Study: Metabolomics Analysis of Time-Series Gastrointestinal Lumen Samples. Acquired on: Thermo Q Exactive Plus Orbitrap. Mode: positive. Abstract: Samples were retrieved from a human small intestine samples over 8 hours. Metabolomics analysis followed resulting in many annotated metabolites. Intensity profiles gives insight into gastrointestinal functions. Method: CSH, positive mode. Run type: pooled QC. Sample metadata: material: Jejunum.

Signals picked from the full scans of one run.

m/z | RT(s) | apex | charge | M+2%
436.3439 | 69 | 2.3e5 | - | -
224.2016 | 69 | 1.7e5 | - | -
417.3424 | 69 | 1.6e5 | - | -
769.3632 | 69 | 1.6e5 | - | -
297.2050 | 69 | 1.4e5 | - | -
504.3081 | 70 | 8.3e5 | 1 | -
393.2627 | 70 | 5.2e5 | - | -
355.2858 | 70 | 4.6e5 | - | -
485.2898 | 70 | 3.7e5 | 1 | -
353.2701 | 70 | 3.7e5 | 1 | -
537.3055 | 70 | 3.4e5 | - | -
242.2853 | 70 | 3.1e5 | - | -
263.2381 | 70 | 3.0e5 | - | -
724.4512 | 70 | 2.5e5 | 1 | -
467.2791 | 70 | 1.9e5 | - | -
136.0829 | 70 | 1.8e5 | - | -
337.2752 | 70 | 1.5e5 | - | -
508.3420 | 70 | 2.1e5 | 1 | -
214.0714 | 70 | 1.9e5 | - | -
318.3017 | 71 | 5.7e5 | 1 | -
416.3387 | 71 | 5.6e5 | - | -
214.1465 | 71 | 4.6e5 | - | -
340.2859 | 71 | 4.1e5 | 1 | -
277.2174 | 71 | 3.8e5 | - | -
1220.7098 | 71 | 3.5e5 | 1 | 26
371.2806 | 71 | 1.6e5 | - | -
130.0829 | 72 | 9.6e5 | - | -
1061.6606 | 72 | 7.6e5 | 1 | -
558.2977 | 72 | 7.0e5 | 1 | -
130.0861 | 72 | 6.5e5 | - | -
130.3337 | 72 | 2.6e5 | - | -
269.2488 | 72 | 2.3e5 | - | -
538.4602 | 72 | 2.1e5 | 1 | -
628.3488 | 72 | 2.1e5 | - | -
600.2833 | 72 | 2.1e5 | - | -
520.1162 | 72 | 1.5e5 | - | -
314.3068 | 72 | 1.5e5 | - | -
678.2999 | 72 | 1.5e5 | - | -
372.3123 | 72 | 1.4e5 | - | -
466.2948 | 72 | 7.8e5 | 1 | -
610.3124 | 72 | 6.8e5 | 1 | -
604.2946 | 72 | 3.1e5 | 1 | -
142.0044 | 72 | 3.0e5 | - | -
386.3280 | 73 | 1.5e5 | - | -
590.4288 | 73 | 1.4e5 | - | -
397.2966 | 73 | 1.4e5 | - | -
546.4026 | 73 | 2.2e5 | 1 | -
502.3761 | 73 | 3.2e5 | 1 | -
500.2771 | 73 | 1.6e5 | - | -
149.0240 | 74 | 9.7e5 | 1 | -
279.1603 | 74 | 6.7e5 | 1 | -
301.1420 | 74 | 3.3e5 | - | -
399.2522 | 74 | 1.9e5 | 1 | -
442.3544 | 74 | 1.8e5 | - | -
324.2183 | 74 | 8.0e5 | 1 | -
258.2803 | 74 | 5.9e5 | - | -
139.1235 | 74 | 5.7e5 | - | -
458.3495 | 74 | 2.4e5 | 1 | -
295.2281 | 75 | 5.2e5 | 1 | -
198.1813 | 75 | 2.9e5 | - | -
316.3224 | 75 | 2.4e5 | - | -
292.2859 | 76 | 7.9e5 | 1 | -
264.2546 | 76 | 6.4e5 | 1 | -
570.3583 | 76 | 4.7e5 | 1 | -
269.2101 | 76 | 3.4e5 | - | -
308.2808 | 76 | 2.8e5 | - | -
198.1775 | 76 | 2.6e5 | - | -
196.1621 | 76 | 1.5e5 | - | -
336.3121 | 76 | 1.5e5 | - | -
413.3503 | 76 | 5.6e5 | 1 | -
291.2542 | 76 | 3.0e5 | - | -
214.1451 | 77 | 4.4e5 | - | -
332.3326 | 77 | 2.8e5 | 1 | -
568.3401 | 77 | 7.2e5 | 1 | -
196.1812 | 77 | 1.6e5 | - | -
298.3480 | 78 | 3.5e5 | 1 | -
530.3239 | 78 | 2.3e5 | - | -
672.4199 | 78 | 2.0e5 | 1 | -
677.3749 | 78 | 1.4e5 | 1 | -
488.2768 | 78 | 7.2e5 | 1 | -
139.1235 | 78 | 5.7e5 | - | -
322.2731 | 78 | 4.6e5 | 1 | -
510.2587 | 78 | 4.4e5 | 1 | -
142.9968 | 78 | 1.9e5 | - | -
572.2296 | 78 | 1.5e5 | - | -
578.2466 | 78 | 1.4e5 | - | -
300.2910 | 79 | 1.0e6 | 1 | -
282.2804 | 79 | 4.2e5 | 1 | -
586.3117 | 79 | 3.3e5 | 1 | -
124.0829 | 79 | 3.3e5 | - | -
534.2978 | 79 | 2.7e5 | 1 | -
124.0861 | 79 | 2.0e5 | - | -
184.0743 | 79 | 1.6e5 | - | -
214.0331 | 79 | 4.8e5 | - | -
351.2747 | 79 | 1.5e5 | - | -
214.0810 | 80 | 7.3e5 | - | -
280.2647 | 80 | 1.7e5 | - | -
343.3333 | 80 | 3.3e5 | 1 | -
471.3811 | 80 | 2.5e5 | 1 | -
298.2753 | 80 | 1.9e5 | - | -
320.2575 | 80 | 1.6e5 | - | -
616.3485 | 80 | 2.8e5 | 1 | -
312.2547 | 80 | 2.6e5 | 1 | -
317.2099 | 80 | 2.0e5 | - | -
428.3388 | 81 | 6.5e5 | 1 | -
488.3603 | 81 | 3.9e5 | 1 | -
159.0117 | 81 | 2.7e5 | - | -
361.2365 | 81 | 2.2e5 | 1 | -
454.2946 | 81 | 2.0e5 | - | -
472.3654 | 81 | 1.8e5 | 1 | -
141.1392 | 81 | 1.6e5 | - | -
405.2630 | 81 | 1.4e5 | - | -
383.2807 | 81 | 2.9e5 | - | -
220.9353 | 82 | 2.9e5 | - | -
198.1786 | 82 | 1.4e5 | - | -
288.9233 | 82 | 5.2e5 | - | -
356.9107 | 82 | 1.9e5 | - | -
180.1602 | 82 | 1.4e5 | - | -
226.9522 | 83 | 2.7e5 | - | -
278.8944 | 83 | 1.7e5 | - | -
187.0624 | 83 | 2.5e5 | - | -
332.3326 | 84 | 6.1e5 | 1 | -
131.1629 | 84 | 1.8e5 | - | -
607.3090 | 84 | 1.6e5 | - | -
342.3021 | 84 | 1.4e5 | - | -
568.3401 | 84 | 4.8e5 | 1 | -
263.2381 | 84 | 4.8e5 | - | -
555.2955 | 84 | 4.3e5 | - | -
337.2750 | 84 | 3.8e5 | - | -
499.3278 | 84 | 2.1e5 | - | -
245.2276 | 84 | 1.7e5 | - | -
1036.6576 | 85 | 2.9e5 | - | -
517.3392 | 85 | 2.5e5 | - | -
151.0972 | 85 | 1.9e5 | - | -
703.3895 | 85 | 3.8e5 | - | -
672.4184 | 85 | 3.7e5 | - | -
540.3796 | 85 | 3.2e5 | - | -
129.5785 | 85 | 2.8e5 | - | -
412.3080 | 85 | 2.4e5 | - | -
580.2938 | 86 | 8.5e5 | - | -
1258.3172 | 86 | 6.9e5 | 2 | -
599.4430 | 86 | 6.7e5 | - | -
1016.6693 | 86 | 5.9e5 | - | -
570.3588 | 86 | 4.9e5 | - | -
799.9843 | 86 | 4.6e5 | - | -
1045.1458 | 86 | 4.6e5 | - | -
357.3012 | 86 | 4.5e5 | - | -
125.0002 | 86 | 3.8e5 | - | -
1010.6519 | 86 | 9.6e5 | 2 | -
762.9821 | 86 | 9.1e5 | 2 | -
124.5871 | 86 | 3.5e5 | - | -
1003.1680 | 87 | 9.1e5 | - | -
1018.6372 | 87 | 8.4e5 | 2 | -
1509.4924 | 87 | 7.3e5 | - | -
1047.6533 | 87 | 5.8e5 | 2 | -
1027.1679 | 87 | 5.2e5 | - | -
124.5844 | 87 | 5.2e5 | - | -
247.9148 | 87 | 4.1e5 | - | -
1045.6480 | 87 | 2.1e5 | - | -
129.5812 | 87 | 1.9e5 | - | -
1003.6641 | 87 | 5.3e5 | - | -
1292.3102 | 87 | 4.8e5 | 2 | -
130.5896 | 87 | 2.6e5 | - | -
198.1914 | 87 | 2.4e5 | - | -
1082.6492 | 87 | 2.2e5 | - | -
304.1762 | 87 | 1.0e6 | - | -
481.2934 | 87 | 5.3e5 | - | -
781.9603 | 87 | 2.5e5 | - | -
499.3857 | 87 | 2.2e5 | - | -
1044.6450 | 88 | 5.4e5 | - | -
518.8246 | 88 | 4.2e5 | - | -
800.4874 | 88 | 3.9e5 | - | -
368.2809 | 88 | 3.5e5 | - | -
231.1239 | 88 | 1.9e5 | - | -
130.5869 | 88 | 4.2e5 | - | -
516.3179 | 88 | 3.8e5 | - | -
535.3012 | 90 | 4.1e5 | - | -
302.3065 | 90 | 2.9e5 | - | -
576.2827 | 90 | 2.2e5 | - | -
716.2696 | 90 | 1.8e5 | - | -
648.2829 | 90 | 1.7e5 | - | -
214.1021 | 90 | 6.7e5 | - | -
572.3736 | 90 | 2.0e5 | 1 | -
1034.6565 | 90 | 2.0e5 | - | -
476.2766 | 90 | 1.6e5 | - | -
198.1775 | 91 | 2.7e5 | - | -
319.2258 | 91 | 2.4e5 | - | -
236.1687 | 91 | 1.6e5 | - | -
297.2437 | 91 | 1.0e6 | 1 | -
279.2331 | 91 | 7.7e5 | 1 | -
355.2859 | 91 | 4.0e5 | - | -
562.3978 | 91 | 2.7e5 | 1 | -
187.0582 | 91 | 1.7e5 | - | -
263.2382 | 91 | 1.6e5 | - | -
460.2710 | 91 | 1.5e5 | - | -
447.3484 | 92 | 1.5e5 | - | -
350.2556 | 93 | 1.4e5 | - | -
330.3379 | 93 | 1.4e5 | - | -
400.3337 | 93 | 1.8e5 | - | -
214.0316 | 94 | 4.5e5 | - | -
